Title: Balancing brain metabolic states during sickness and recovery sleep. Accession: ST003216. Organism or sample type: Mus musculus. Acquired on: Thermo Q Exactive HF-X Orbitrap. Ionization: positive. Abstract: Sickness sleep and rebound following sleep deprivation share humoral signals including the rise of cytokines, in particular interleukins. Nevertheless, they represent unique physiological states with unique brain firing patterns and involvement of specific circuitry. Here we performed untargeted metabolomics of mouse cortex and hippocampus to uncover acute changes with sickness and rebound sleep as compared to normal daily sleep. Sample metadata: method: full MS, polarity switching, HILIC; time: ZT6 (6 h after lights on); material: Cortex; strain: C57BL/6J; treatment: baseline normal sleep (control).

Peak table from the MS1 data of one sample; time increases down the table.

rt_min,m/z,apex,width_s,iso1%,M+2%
4.16,268.1222,3.2e5,12,-,-
4.16,191.1047,2.8e5,9,-,-
4.18,172.2058,1.0e6,15,-,-
4.18,136.0651,5.7e5,13,-,-
4.18,212.1009,4.2e5,53,-,-
4.18,213.0946,3.1e5,41,-,-
4.18,320.2427,2.8e5,15,-,-
4.21,126.0662,1.8e6,5,-,-
4.21,125.0821,1.2e6,8,-,-
4.21,87.0553,1.1e6,10,-,-
4.21,127.0866,8.6e5,10,-,-
4.21,131.0815,8.3e5,14,-,-
4.21,142.0975,6.6e5,17,-,-
4.21,100.0392,6.0e5,11,-,-
4.21,111.0553,6.0e5,8,-,-
4.21,144.0768,5.9e5,10,-,-
4.21,143.0815,5.7e5,6,-,-
4.21,112.0505,4.2e5,18,-,-
4.21,130.0611,3.5e5,8,-,-
4.21,231.1238,2.7e5,20,-,-
4.23,134.0447,3.2e5,186,-,-
4.25,212.0889,5.1e5,14,-,-
4.27,85.0760,2.4e6,7,-,-
4.27,132.1018,1.7e6,73,-,-
4.29,114.0756,3.1e5,14,-,-
4.31,258.1697,1.0e6,10,15,-
4.31,212.0895,3.8e5,23,-,-
4.33,317.0992,4.2e6,15,11,-
4.33,212.0985,9.0e5,6,-,-
4.33,212.1022,4.0e5,14,-,-
4.34,101.0709,5.6e6,5,-,-
4.34,112.0869,5.5e6,5,-,-
4.34,140.0818,4.9e6,5,-,-
4.34,73.0760,3.9e6,5,-,-
4.34,113.0709,3.8e6,5,9,48
4.34,97.0760,3.0e6,5,-,-
4.34,110.0713,2.6e6,5,-,-
4.34,84.0556,2.3e6,6,-,-
4.34,122.0713,2.3e6,5,-,-
4.34,151.0979,2.0e6,6,-,-
4.34,136.0869,1.7e6,5,-,-
4.34,152.0818,1.6e6,5,-,-
4.34,103.0866,1.5e6,5,-,-
4.34,154.0975,1.5e6,9,-,-
4.34,155.0927,1.4e6,6,-,-
4.34,127.0865,1.3e6,5,-,-
4.34,128.0818,1.2e6,6,-,-
4.34,85.0760,1.2e6,5,-,-
4.34,163.0978,1.2e6,6,-,-
4.34,125.0821,1.2e6,7,-,-
4.34,87.0553,1.2e6,5,-,-
4.34,123.0665,1.1e6,6,-,-
4.34,149.0822,1.1e6,6,-,-
4.34,167.0923,1.0e6,6,-,-
4.34,126.0662,1.0e6,7,-,-
4.34,95.0603,1.0e6,7,-,-
4.34,138.0662,1.0e6,6,-,-
4.34,115.0865,1.0e6,6,-,-
4.34,130.0975,9.7e5,7,-,-
4.34,156.0768,9.0e5,6,-,-
4.34,102.0661,8.7e5,7,-,-
4.34,89.0709,8.0e5,7,-,-
4.34,220.1190,7.4e5,6,-,-
4.34,145.0972,7.2e5,7,-,-
4.34,217.1193,7.0e5,6,-,-
4.34,206.1027,6.6e5,9,-,-
4.34,131.0815,6.6e5,6,-,-
4.34,111.0916,6.5e5,24,-,-
4.34,109.0760,6.0e5,8,-,-
4.34,138.1026,5.9e5,6,-,-
4.34,180.0878,4.9e5,8,-,-
4.34,188.0930,4.2e5,6,-,-
4.34,129.1021,3.5e5,5,-,-
4.34,211.1186,3.2e5,8,-,-
4.36,135.1015,3.7e6,15,-,-
4.36,199.0365,6.4e5,12,-,-
4.36,368.1366,4.3e5,15,-,-
4.36,114.0567,3.5e5,14,-,-
4.36,213.0946,2.8e5,11,-,-
4.38,412.1628,6.2e5,16,19,-
4.38,115.0631,4.1e5,15,-,-
4.40,209.1179,4.3e5,9,-,-
4.40,193.0878,3.5e5,9,-,-
4.40,212.1210,2.6e5,19,-,-
4.42,210.1143,2.0e6,9,-,-
4.44,253.1438,1.1e6,14,-,-
4.44,201.0928,4.1e5,14,-,-
4.44,127.0560,2.9e5,16,-,-
4.46,254.1402,5.8e6,12,-,-
4.46,236.1174,8.1e5,12,-,-
4.46,219.1033,4.9e5,14,-,-
4.46,340.1768,4.4e5,10,-,-
4.46,212.0892,3.6e5,41,-,-
4.46,398.1994,2.9e5,11,-,-
4.48,125.0709,4.6e6,17,-,-
4.48,83.0603,4.1e6,5,-,-
4.48,135.1015,3.5e6,7,-,-
4.48,103.0865,2.6e6,5,-,-
4.48,110.0713,1.8e6,7,-,-
4.48,84.0556,1.4e6,6,-,-
